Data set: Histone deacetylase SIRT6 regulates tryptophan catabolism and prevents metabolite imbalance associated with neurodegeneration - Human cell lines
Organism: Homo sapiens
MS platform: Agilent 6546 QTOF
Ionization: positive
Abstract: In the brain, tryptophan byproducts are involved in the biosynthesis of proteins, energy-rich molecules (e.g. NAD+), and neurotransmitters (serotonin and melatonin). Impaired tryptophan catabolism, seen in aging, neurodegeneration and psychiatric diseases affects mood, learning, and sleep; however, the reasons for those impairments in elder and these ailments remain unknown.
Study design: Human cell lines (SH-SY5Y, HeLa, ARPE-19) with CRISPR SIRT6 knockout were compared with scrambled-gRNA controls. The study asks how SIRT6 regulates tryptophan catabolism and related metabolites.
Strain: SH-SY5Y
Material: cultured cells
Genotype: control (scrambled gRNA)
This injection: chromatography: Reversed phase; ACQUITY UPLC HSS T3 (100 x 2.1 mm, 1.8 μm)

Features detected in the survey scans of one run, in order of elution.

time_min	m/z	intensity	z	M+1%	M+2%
6.65	141.091	2.5e4	-	-	-
6.65	711.932	2.0e4	-	-	-
6.65	996.901	1.9e4	-	-	-
6.65	530.244	1.8e4	-	-	-
6.65	623.317	1.8e4	-	-	-
6.65	830.419	1.7e4	-	-	-
6.65	712.791	1.6e4	-	-	-
6.65	997.103	1.5e4	-	-	-
6.67	321.130	9.5e4	-	-	-
6.67	516.317	8.4e4	1	34	-
6.67	258.662	7.9e4	2	36	-
6.67	158.117	3.7e4	-	-	-
6.67	277.118	1.8e4	-	-	-
6.67	433.207	1.6e4	-	-	-
6.69	261.130	4.2e4	-	-	-
6.69	248.094	3.7e4	-	-	-
6.71	923.369	1.2e5	1	44	-
6.71	150.058	7.9e4	-	-	-
6.71	146.063	6.8e4	-	-	-
6.71	830.126	6.0e4	1	37	-
6.71	327.134	5.3e4	-	-	-
6.71	405.569	5.2e4	2	31	-
6.71	396.158	5.1e4	-	-	-
6.71	104.053	4.9e4	-	-	-
6.71	351.189	4.7e4	-	-	-
6.71	236.032	4.6e4	-	-	-
6.71	383.228	3.3e4	-	-	-
6.71	393.585	2.7e4	-	-	-
6.71	145.049	2.3e4	-	-	-
6.71	795.438	2.0e4	-	-	-
6.71	398.223	2.0e4	2	62	-
6.71	136.025	2.0e4	-	-	-
6.71	404.571	1.7e4	-	-	-
6.71	751.975	1.6e4	-	-	-
6.71	232.022	1.6e4	-	-	-
6.71	824.113	1.4e4	-	-	-
6.71	240.120	1.4e4	-	-	-
6.71	461.027	1.4e4	-	-	-
6.73	571.786	1.1e5	2	64	-
6.73	826.259	5.5e4	2	54	-
6.73	708.510	5.3e4	-	-	-
6.73	708.653	5.1e4	-	-	-
6.73	412.558	4.0e4	-	-	-
6.73	826.595	3.9e4	-	-	-
6.73	420.544	3.8e4	2	45	-
6.73	470.739	2.8e4	2	49	-
6.73	331.129	2.8e4	-	-	-
6.73	704.075	2.7e4	-	-	-
6.73	708.796	2.6e4	-	-	-
6.73	330.165	2.5e4	-	-	-
6.73	703.932	2.4e4	-	-	-
6.73	185.078	2.4e4	-	-	-
6.73	821.085	2.1e4	3	78	-
6.73	703.789	2.0e4	-	-	-
6.73	825.926	1.9e4	-	-	-
6.75	708.367	6.4e4	-	-	-
6.75	279.686	4.3e4	-	-	-
6.75	826.093	4.1e4	3	126	-
6.75	353.116	4.0e4	-	-	-
6.75	708.223	3.6e4	-	-	-
6.75	415.218	3.5e4	-	-	-
6.75	225.109	3.2e4	-	-	-
6.75	201.109	1.7e4	-	-	-
6.75	820.918	1.5e4	3	144	-
6.77	421.174	6.5e4	-	-	-
6.77	286.175	6.2e4	-	-	-
6.77	322.175	3.4e4	-	-	-
6.79	855.096	9.3e4	-	-	-
6.79	733.084	8.7e4	-	-	-
6.79	733.227	8.5e4	-	-	-
6.79	958.947	8.2e4	3	94	-
6.79	733.371	6.8e4	-	-	-
6.79	822.242	6.7e4	-	-	-
6.79	855.431	6.7e4	-	-	-
6.79	732.941	6.4e4	-	-	-
6.79	822.099	6.2e4	-	-	-
6.79	822.385	5.9e4	-	-	-
6.79	854.930	5.8e4	3	127	-
6.79	958.780	5.4e4	3	161	-
6.79	822.529	4.5e4	-	-	-
6.79	733.514	4.3e4	-	-	-
6.79	447.238	4.3e4	-	-	-
6.79	821.956	4.2e4	-	-	-
6.79	963.276	3.4e4	-	-	-
6.79	962.775	3.0e4	3	144	-
6.79	825.523	2.6e4	-	-	-
6.79	854.762	2.6e4	-	-	-
6.79	733.657	2.5e4	-	-	-
6.79	855.764	2.4e4	-	-	-
6.79	732.797	2.2e4	-	-	-
6.79	712.930	1.8e4	-	-	-
6.82	901.444	1.2e5	3	143	-
6.82	912.587	7.1e4	2	56	-
6.82	997.499	7.1e4	-	-	-
6.82	464.128	6.8e4	-	-	-
6.82	831.418	5.9e4	-	-	-
6.82	912.921	5.8e4	-	-	-
6.82	552.506	5.8e4	-	-	-
6.82	552.395	5.7e4	-	-	-
6.82	102.091	5.3e4	-	-	-
